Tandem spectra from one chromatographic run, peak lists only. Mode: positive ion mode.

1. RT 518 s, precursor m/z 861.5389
725.563 = 999
726.564 = 357
794.602 = 187
523.597 = 179
366.149 = 160
666.490 = 158
213.168 = 156
727.575 = 145
791.590 = 139
677.256 = 131
747.364 = 131
667.498 = 127
591.155 = 125
859.609 = 125
417.341 = 123
811.557 = 120
795.611 = 118
817.581 = 118
184.071 = 116
796.629 = 116
798.656 = 116
209.992 = 114
158.969 = 112
790.584 = 110
221.118 = 108
592.869 = 108
859.562 = 108
842.187 = 106

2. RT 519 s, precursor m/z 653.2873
597.225 = 999
653.282 = 839
541.163 = 546
598.225 = 437
542.168 = 300
409.071 = 256
329.102 = 217
599.231 = 150
410.068 = 134
485.090 = 123
386.167 = 112
543.164 = 97
330.108 = 87
387.159 = 85
465.270 = 83
99.030 = 82
239.048 = 78
354.004 = 78
311.092 = 75
331.095 = 74
379.118 = 69
385.162 = 68
133.102 = 66
323.245 = 65
226.950 = 63
410.093 = 63
99.046 = 62
487.104 = 62

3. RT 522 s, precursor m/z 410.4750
410.474 = 999
162.948 = 157
186.223 = 132
362.266 = 124
258.039 = 107
180.959 = 96
198.969 = 86
339.222 = 74
403.261 = 71
253.151 = 67
371.270 = 66
340.221 = 65
218.104 = 63
252.152 = 62
248.144 = 61
264.275 = 61
363.268 = 60
179.186 = 59
154.945 = 56
222.013 = 56
243.284 = 56
220.988 = 54
265.164 = 54
224.108 = 53
239.142 = 53
366.145 = 51
91.055 = 50
243.799 = 50

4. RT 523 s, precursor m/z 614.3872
168.066 = 999
138.056 = 972
204.087 = 914
520.507 = 611
366.145 = 422
264.270 = 388
186.077 = 298
521.515 = 256
265.274 = 204
502.506 = 161
503.506 = 151
252.265 = 146
367.145 = 125
126.056 = 115
138.079 = 86
187.078 = 79
392.885 = 78
121.101 = 77
605.374 = 75
169.068 = 74
139.059 = 72
144.067 = 72
213.057 = 71
264.304 = 71
98.077 = 67
538.511 = 67
189.083 = 65
282.294 = 64

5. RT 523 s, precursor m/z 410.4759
410.475 = 999
180.957 = 101
186.223 = 97
240.029 = 78
184.093 = 73
162.948 = 72
371.771 = 71
339.250 = 70
371.231 = 66
205.095 = 64
120.983 = 61
371.262 = 61
362.267 = 59
362.297 = 59
184.075 = 58
290.302 = 58
253.141 = 57
104.108 = 56
164.959 = 56
175.959 = 55
181.029 = 55
264.271 = 55
239.139 = 54
248.254 = 54
321.209 = 54
340.241 = 54
400.197 = 54
187.102 = 53

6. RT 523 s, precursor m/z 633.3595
633.358 = 999
226.952 = 382
430.915 = 284
451.291 = 180
431.937 = 177
630.505 = 174
204.086 = 171
269.130 = 171
380.091 = 171
534.906 = 168
324.151 = 165
168.066 = 162
450.805 = 162
368.143 = 159
457.285 = 159
598.406 = 159
307.176 = 153
294.944 = 150
498.849 = 150
227.956 = 147
428.865 = 147
630.405 = 147
366.146 = 144
480.843 = 144
158.961 = 140
104.106 = 128
138.049 = 128
289.919 = 128

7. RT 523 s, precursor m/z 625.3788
264.270 = 999
502.522 = 372
521.518 = 301
616.367 = 259
622.029 = 239
623.059 = 226
543.499 = 207
347.092 = 204
617.885 = 200
497.250 = 194
492.897 = 191
389.127 = 188
274.105 = 181
353.922 = 175
617.367 = 175
288.941 = 171
168.071 = 168
228.964 = 165
204.085 = 162
424.888 = 155
500.798 = 155
623.384 = 155
354.933 = 152
618.395 = 152
441.820 = 145
513.085 = 142
289.154 = 139
468.870 = 136

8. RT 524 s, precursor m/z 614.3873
168.067 = 999
520.508 = 964
204.088 = 941
138.056 = 793
186.076 = 677
366.141 = 527
521.519 = 419
502.501 = 340
205.091 = 245
144.066 = 194
264.269 = 187
126.058 = 160
577.401 = 145
265.270 = 136
139.064 = 134
522.552 = 123
556.223 = 122
98.062 = 116
426.338 = 116
389.865 = 111
96.044 = 109
146.983 = 109
520.636 = 109
226.953 = 106
502.845 = 104
607.383 = 104
413.302 = 97
270.087 = 95

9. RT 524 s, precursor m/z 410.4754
410.476 = 999
162.948 = 411
258.046 = 198
163.014 = 154
339.211 = 154
264.271 = 149
198.969 = 145
323.266 = 145
240.029 = 140
270.166 = 133
321.212 = 124
362.769 = 117
357.233 = 115
159.195 = 113
261.148 = 110
313.212 = 108
180.962 = 106
279.223 = 105
124.997 = 103
222.025 = 101
362.339 = 99
357.194 = 97
302.897 = 92
104.106 = 90
136.936 = 90
222.906 = 90
362.267 = 89
371.768 = 89

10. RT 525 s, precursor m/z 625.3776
264.270 = 999
265.269 = 525
502.506 = 497
366.138 = 446
616.869 = 352
138.058 = 324
413.775 = 324
617.880 = 324
503.519 = 291
616.372 = 277
587.850 = 267
326.279 = 263
574.846 = 263
622.877 = 253
352.896 = 249
616.911 = 249
127.039 = 244
391.258 = 244
436.786 = 239
617.366 = 230
497.748 = 225
525.324 = 225
534.855 = 225
137.026 = 220
492.889 = 220
497.248 = 216
347.096 = 211
622.549 = 211

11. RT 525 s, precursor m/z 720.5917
184.074 = 999
720.597 = 125
666.477 = 108
185.080 = 80
542.484 = 66
226.956 = 61
558.802 = 60
577.517 = 57
354.866 = 48
428.877 = 48
482.822 = 47
486.248 = 47
442.281 = 44
420.878 = 43
400.846 = 42
718.550 = 42
714.576 = 41
177.162 = 40
579.551 = 40
383.323 = 39
424.901 = 39
500.807 = 39
337.292 = 38
349.272 = 37
663.452 = 37
382.295 = 35
432.363 = 35
203.179 = 35

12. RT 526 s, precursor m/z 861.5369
725.554 = 999
726.570 = 429
666.481 = 401
794.627 = 304
793.583 = 196
660.855 = 177
727.577 = 177
795.614 = 177
667.495 = 174
728.749 = 166
791.584 = 160
797.672 = 158
184.076 = 155
518.259 = 155
257.204 = 147
478.916 = 147
630.555 = 147
675.708 = 144
542.504 = 141
733.502 = 141
795.555 = 138
712.837 = 136
450.814 = 133
688.411 = 133
226.957 = 130
343.188 = 127
809.588 = 127
859.463 = 127

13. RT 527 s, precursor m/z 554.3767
554.379 = 999
460.841 = 243
166.088 = 167
380.775 = 157
381.299 = 157
226.951 = 151
439.372 = 151
179.971 = 149
129.988 = 146
492.359 = 146
178.114 = 143
288.917 = 140
200.955 = 132
460.312 = 132
262.923 = 130
507.842 = 130
341.229 = 122
352.915 = 119
417.232 = 116
301.213 = 113
132.987 = 111
135.003 = 108
294.894 = 108
391.250 = 108
302.925 = 105
321.241 = 103
386.071 = 103
418.900 = 100

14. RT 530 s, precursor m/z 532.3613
329.239 = 999
330.251 = 794
465.220 = 582
532.367 = 577
327.182 = 451
398.241 = 445
117.094 = 411
125.004 = 371
181.078 = 348
371.285 = 337
208.059 = 325
283.258 = 303
194.943 = 291
397.231 = 291
518.432 = 285
471.290 = 280
346.147 = 268
174.978 = 263
385.203 = 263
530.441 = 263
529.341 = 257
158.964 = 251
195.094 = 251
348.904 = 251
478.324 = 240
331.208 = 234
465.347 = 234
226.966 = 228

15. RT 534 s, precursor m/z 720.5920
184.074 = 999
185.079 = 157
718.439 = 101
226.954 = 64
120.972 = 62
717.438 = 59
129.988 = 52
323.234 = 50
343.180 = 49
610.157 = 49
694.010 = 47
630.769 = 45
406.797 = 41
315.011 = 39
368.201 = 39
379.289 = 39
195.105 = 38
381.190 = 38
415.299 = 38
179.067 = 37
437.310 = 36
490.814 = 36
348.885 = 36
350.892 = 36
718.481 = 36
718.564 = 36
363.913 = 35
438.301 = 35

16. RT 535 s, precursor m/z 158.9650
146.091 = 999
119.057 = 833
131.061 = 666

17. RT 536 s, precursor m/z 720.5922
184.075 = 999
720.594 = 133
125.001 = 92
185.077 = 92
514.795 = 88
560.799 = 88
479.322 = 77
226.956 = 73
186.075 = 68
536.868 = 58
419.153 = 56
389.300 = 52
105.069 = 51
608.168 = 51
575.748 = 50
542.484 = 50
666.509 = 50
279.262 = 48
329.133 = 47
270.310 = 46
329.161 = 45
718.429 = 45
542.520 = 44
569.215 = 44
631.119 = 44
591.721 = 43
648.213 = 43
193.083 = 42

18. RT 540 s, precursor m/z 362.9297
158.966 = 999
226.949 = 515
361.003 = 283
300.896 = 278
159.972 = 263
303.157 = 247
90.977 = 216
361.175 = 216
149.015 = 201
158.996 = 180
261.148 = 31

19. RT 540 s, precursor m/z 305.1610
91.070 = 999
191.064 = 947
243.107 = 844
212.239 = 568

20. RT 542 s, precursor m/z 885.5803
495.303 = 999
496.306 = 242
413.271 = 236
226.954 = 134
414.277 = 130
497.314 = 102
544.541 = 90
326.074 = 85
283.017 = 82
724.741 = 80
817.591 = 80
451.380 = 76
772.723 = 76
820.617 = 74
497.157 = 73
336.941 = 72
417.150 = 72
362.930 = 69
791.104 = 66
511.288 = 65
794.606 = 65
796.818 = 65
412.473 = 64
440.921 = 64
743.696 = 64
209.004 = 62
499.316 = 61
601.277 = 60

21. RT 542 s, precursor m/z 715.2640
715.264 = 999
675.331 = 154
184.074 = 144
325.166 = 103
713.472 = 91
273.180 = 81
226.949 = 80
320.264 = 79
575.500 = 74
606.848 = 74
323.105 = 72
437.252 = 71
293.284 = 67
329.248 = 66
360.323 = 66
402.845 = 65
267.272 = 64
425.242 = 64
378.909 = 63
381.330 = 63
617.900 = 63
241.109 = 61
323.156 = 61
339.296 = 61
509.496 = 61
676.272 = 61
577.545 = 60
418.399 = 58

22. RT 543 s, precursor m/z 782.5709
184.073 = 999
782.572 = 571
146.981 = 439
643.291 = 426
391.283 = 295
723.502 = 270
644.307 = 259
683.246 = 233
389.305 = 206
164.141 = 177
413.270 = 177
780.605 = 177
392.285 = 175
414.272 = 173
164.992 = 171
724.513 = 169
599.491 = 163
725.523 = 163
183.990 = 132
185.085 = 126
644.635 = 124
397.181 = 119
161.018 = 117
622.291 = 117
255.229 = 107
639.582 = 107
700.758 = 107
440.332 = 105

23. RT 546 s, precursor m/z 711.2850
643.296 = 999
644.302 = 454
158.964 = 141
321.148 = 125
645.310 = 121
304.889 = 97
304.920 = 96
644.772 = 96
363.317 = 90
490.827 = 90
464.351 = 87
440.884 = 83
655.470 = 80
484.271 = 78
413.180 = 75
517.847 = 75
662.222 = 71
650.500 = 70
709.234 = 70
415.141 = 68
375.326 = 65
646.301 = 65
656.514 = 65
685.203 = 65
264.264 = 64
526.812 = 64
642.308 = 64
709.595 = 64

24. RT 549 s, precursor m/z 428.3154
158.968 = 999
428.313 = 443
426.375 = 387
224.043 = 373
360.317 = 345
226.954 = 302
129.986 = 267
331.216 = 260
366.846 = 246
425.833 = 169

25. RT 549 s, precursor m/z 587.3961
587.395 = 999
499.427 = 315
336.928 = 265
250.151 = 250
316.886 = 234
111.116 = 223
240.091 = 223
440.399 = 223
585.433 = 219
364.259 = 207
107.051 = 192
129.995 = 188
301.901 = 188
571.396 = 184
158.956 = 181
360.323 = 181
249.157 = 177
530.427 = 177
395.228 = 173
460.231 = 173
166.062 = 165
543.501 = 150
439.385 = 138
585.391 = 138
530.372 = 135
211.101 = 131
529.401 = 131
471.429 = 127

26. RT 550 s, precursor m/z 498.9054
158.965 = 999
226.954 = 856
135.000 = 359
357.232 = 353
222.912 = 337
444.829 = 265
390.856 = 254
496.576 = 204
140.029 = 199
293.137 = 199
349.257 = 199
497.255 = 193
307.124 = 182
322.855 = 182
341.233 = 166
455.312 = 160
90.977 = 144
387.174 = 132
327.157 = 110
497.188 = 94
176.979 = 72
193.117 = 33

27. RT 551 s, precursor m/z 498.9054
158.965 = 999
226.952 = 438
301.227 = 225
179.104 = 190
294.942 = 173
227.959 = 170
157.090 = 155
407.287 = 155
310.920 = 153
322.881 = 135
356.859 = 132
90.979 = 130
362.858 = 118
460.158 = 107
496.332 = 101
338.298 = 72
459.164 = 60
227.188 = 55
327.164 = 52
375.191 = 46

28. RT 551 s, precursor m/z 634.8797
226.954 = 999
158.966 = 380
362.930 = 162
251.097 = 141
273.108 = 141
555.355 = 132
473.366 = 130
510.446 = 130
297.237 = 127
407.147 = 125
286.301 = 123
302.877 = 121
228.952 = 118
287.093 = 114
298.924 = 114
366.899 = 114
247.079 = 111
333.091 = 111
518.472 = 111
522.614 = 111
418.831 = 109
618.751 = 104
226.903 = 95
529.167 = 90
533.415 = 86
266.287 = 83
227.149 = 81
279.130 = 81

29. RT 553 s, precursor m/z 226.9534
98.994 = 999
156.079 = 390
184.200 = 246

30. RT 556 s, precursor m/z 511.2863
142.940 = 999
450.514 = 105
258.276 = 102
254.286 = 82
244.944 = 81
269.032 = 80
303.240 = 78
509.323 = 77
282.324 = 72
160.952 = 71
146.976 = 68
144.935 = 66
304.979 = 66
443.357 = 66
267.126 = 65
181.080 = 62
352.295 = 62
238.146 = 60
412.857 = 60
508.596 = 60
158.969 = 57
283.325 = 56
492.571 = 56
444.380 = 55
509.287 = 55
436.486 = 53
361.309 = 52
369.359 = 49

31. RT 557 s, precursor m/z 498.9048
158.965 = 999
226.953 = 541
322.869 = 191
235.127 = 188
280.302 = 178
360.330 = 169
435.235 = 169
429.323 = 165
135.009 = 156
142.955 = 143
301.894 = 140
277.089 = 134
172.115 = 130
359.262 = 130
433.315 = 130
457.413 = 130
204.048 = 124
399.194 = 115
368.881 = 111
496.177 = 111
161.053 = 95
184.076 = 92
480.551 = 89
496.531 = 76
446.035 = 73

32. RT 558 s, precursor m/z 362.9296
193.086 = 999
184.890 = 950
226.955 = 950
158.965 = 886
244.132 = 822
361.226 = 757
361.177 = 596
300.896 = 403

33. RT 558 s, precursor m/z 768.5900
184.075 = 999
185.076 = 112
768.584 = 100
709.509 = 99
430.921 = 93
226.953 = 91
294.941 = 75
711.538 = 69
164.010 = 62
603.538 = 57
563.536 = 49
561.511 = 47
628.617 = 47
604.561 = 45
766.549 = 44
409.326 = 43
678.743 = 41
698.747 = 41
150.127 = 41
167.090 = 41
706.503 = 41
640.272 = 39
707.499 = 39
97.030 = 37
437.206 = 36
631.509 = 36
507.398 = 35
626.543 = 35

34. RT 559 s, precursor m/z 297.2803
135.120 = 999
107.085 = 472
256.263 = 441
95.085 = 349
109.101 = 341
111.076 = 310
105.065 = 248

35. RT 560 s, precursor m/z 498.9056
158.966 = 999
226.956 = 428
227.956 = 384
404.845 = 248
90.977 = 244
441.285 = 244
197.089 = 220
320.086 = 212
125.135 = 208
322.873 = 208
205.201 = 204
223.096 = 200
228.964 = 200
159.967 = 192
300.882 = 184
326.855 = 184
111.122 = 176
478.477 = 176
497.362 = 176
184.068 = 172
109.101 = 164
160.821 = 164
345.277 = 164
497.290 = 144
393.189 = 132
198.974 = 120
496.549 = 120
272.040 = 72

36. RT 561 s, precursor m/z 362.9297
160.973 = 999
361.181 = 956
226.957 = 856
278.891 = 828
162.050 = 685
157.015 = 671
158.969 = 671
301.894 = 642
193.047 = 628
300.889 = 614
240.054 = 585
360.912 = 585
169.190 = 443
304.858 = 385

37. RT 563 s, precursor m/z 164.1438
135.105 = 999
134.097 = 833
149.122 = 670
164.143 = 527
120.080 = 258
121.086 = 258
119.079 = 222
136.108 = 222
148.112 = 210
150.130 = 206
107.072 = 202
94.063 = 178
136.138 = 170
122.102 = 166
100.030 = 151

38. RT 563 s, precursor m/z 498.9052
158.966 = 999
226.953 = 637
90.976 = 402
496.847 = 212
378.336 = 209
295.161 = 205
298.914 = 198
197.114 = 194
300.888 = 190
179.107 = 176
263.130 = 176
389.198 = 176
325.162 = 172
479.485 = 172
333.171 = 161
461.465 = 161
496.554 = 154
425.225 = 150
472.804 = 150
361.336 = 135
365.163 = 132
329.252 = 117
478.494 = 110
496.523 = 106
209.122 = 73
462.800 = 55
150.122 = 48

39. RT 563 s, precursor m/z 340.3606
340.360 = 999
124.992 = 171
114.092 = 165
135.007 = 120
65.983 = 18

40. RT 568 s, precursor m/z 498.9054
158.966 = 999
226.952 = 594
322.866 = 409
496.567 = 365
156.995 = 265
184.073 = 257
353.181 = 253
455.334 = 221
405.225 = 217
262.930 = 201
227.956 = 189
159.970 = 180
301.890 = 180
220.166 = 152
226.990 = 152
415.315 = 144
444.376 = 136
234.127 = 132
357.228 = 128
340.887 = 116
201.814 = 100
451.021 = 96
173.028 = 80
439.393 = 24

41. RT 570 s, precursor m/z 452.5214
452.520 = 999
209.084 = 112
214.255 = 112
301.151 = 110
189.015 = 104
222.918 = 98
339.221 = 94
215.148 = 92
383.276 = 86
229.274 = 82
228.278 = 78
337.215 = 76
239.037 = 74
386.180 = 58
391.262 = 54
449.336 = 54
205.928 = 52

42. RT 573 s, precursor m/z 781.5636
597.492 = 999
598.493 = 955
184.072 = 785
226.946 = 760
721.484 = 723
313.271 = 666
597.482 = 603
722.490 = 591
599.514 = 572
781.563 = 566
724.505 = 559
600.517 = 540
723.496 = 503
337.272 = 490
389.308 = 490
418.308 = 477
314.100 = 465
338.278 = 446
778.556 = 440
595.479 = 408
576.527 = 390
511.549 = 383
638.465 = 383
526.333 = 371
421.370 = 365
276.099 = 352
317.088 = 346
779.592 = 346

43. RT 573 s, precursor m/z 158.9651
146.086 = 999
145.079 = 608

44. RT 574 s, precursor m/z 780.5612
780.557 = 999
721.479 = 906
184.074 = 677
313.275 = 389
392.278 = 377
723.529 = 373
361.274 = 350
387.296 = 319
597.486 = 315
597.522 = 311
226.953 = 303
637.562 = 280
129.990 = 268
146.983 = 264
200.961 = 249
698.578 = 249
414.257 = 241
418.318 = 237
598.489 = 237
778.586 = 229
523.173 = 222
295.123 = 218
311.935 = 218
344.923 = 218
484.275 = 218
129.062 = 214
478.333 = 214
446.333 = 210

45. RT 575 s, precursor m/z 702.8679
184.075 = 999
226.952 = 769
362.929 = 247
158.965 = 227
227.961 = 153
97.102 = 108
279.270 = 105
640.460 = 105
185.082 = 97
363.078 = 92
363.947 = 88
415.343 = 88
294.940 = 86
339.286 = 83
173.132 = 77
698.542 = 77
516.459 = 76
613.544 = 76
216.924 = 74
337.273 = 74
340.288 = 72
699.447 = 72
645.040 = 71
434.858 = 69
539.842 = 68
639.447 = 68
397.328 = 66
424.167 = 65

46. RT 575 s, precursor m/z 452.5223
452.517 = 999
124.944 = 163
282.111 = 163
246.079 = 150
197.976 = 139
232.929 = 137
413.168 = 126
216.991 = 124
370.093 = 124
261.142 = 121
378.417 = 119
382.844 = 119
408.461 = 101
301.158 = 93
413.261 = 88
254.060 = 80
450.243 = 75
385.187 = 59

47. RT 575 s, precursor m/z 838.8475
430.917 = 999
184.075 = 956
362.928 = 890
776.601 = 668
270.978 = 527
835.675 = 516
658.795 = 467
796.627 = 429
836.685 = 413
566.878 = 386
228.962 = 348
235.097 = 342
768.595 = 342
200.961 = 337
724.061 = 337
769.596 = 320
498.906 = 310
578.521 = 310
486.301 = 299
541.883 = 299
701.417 = 299
566.928 = 282
724.789 = 282
158.964 = 277
441.921 = 277
769.675 = 277
681.613 = 271
640.836 = 266

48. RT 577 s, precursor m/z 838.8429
430.917 = 999
226.952 = 823
362.928 = 663
836.698 = 553
776.642 = 377
654.628 = 373
836.611 = 364
498.906 = 319
654.789 = 262
123.045 = 258
780.554 = 254
776.601 = 250
227.959 = 242
594.838 = 242
262.043 = 233
637.575 = 225
777.580 = 225
453.153 = 217
645.424 = 213
778.552 = 213
361.268 = 209
184.074 = 205
441.293 = 205
660.446 = 205
638.858 = 197
279.266 = 192
453.522 = 192
749.515 = 192

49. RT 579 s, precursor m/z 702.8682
226.952 = 999
184.073 = 582
362.929 = 463
294.941 = 351
158.967 = 259
183.091 = 255
700.482 = 226
415.871 = 167
698.962 = 156
534.832 = 151
283.148 = 143
502.416 = 136
430.914 = 130
339.296 = 125
466.872 = 125
321.177 = 123
427.345 = 121
383.884 = 119
109.101 = 114
364.259 = 114
127.147 = 112
364.943 = 112
640.463 = 112
659.287 = 112
661.377 = 112
226.262 = 108
344.125 = 108
701.201 = 108

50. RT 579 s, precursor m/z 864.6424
540.531 = 999
226.953 = 767
794.502 = 519
541.538 = 506
795.612 = 412
561.532 = 377
798.547 = 360
698.720 = 347
566.838 = 309
184.065 = 279
659.255 = 274
742.795 = 274
270.984 = 270
456.317 = 261
694.261 = 261
796.631 = 261
387.257 = 249
523.519 = 249
638.435 = 244
103.012 = 240
472.908 = 232
798.622 = 232
729.700 = 227
763.913 = 227
820.656 = 223
298.920 = 219
821.506 = 219
368.896 = 214

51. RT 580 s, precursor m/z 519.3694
519.373 = 999
113.074 = 607
278.897 = 538
449.766 = 484
135.005 = 461
270.984 = 453
199.075 = 423
381.288 = 384
381.320 = 384
517.397 = 384
175.039 = 369
258.995 = 369
343.136 = 361
407.233 = 361
409.237 = 361
263.120 = 353
385.191 = 353
475.217 = 353
200.956 = 346
382.302 = 323
295.130 = 315
402.845 = 292
419.214 = 277
322.862 = 269
458.384 = 254
517.471 = 238
272.132 = 230
387.217 = 223

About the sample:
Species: Homo sapiens
MS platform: maXis
Material: sputum
Clinical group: cystic fibrosis
Method: Bruker maXis qTOF, positive mode, LC-MS/MS
Extract: ethyl acetate then methanol
Study: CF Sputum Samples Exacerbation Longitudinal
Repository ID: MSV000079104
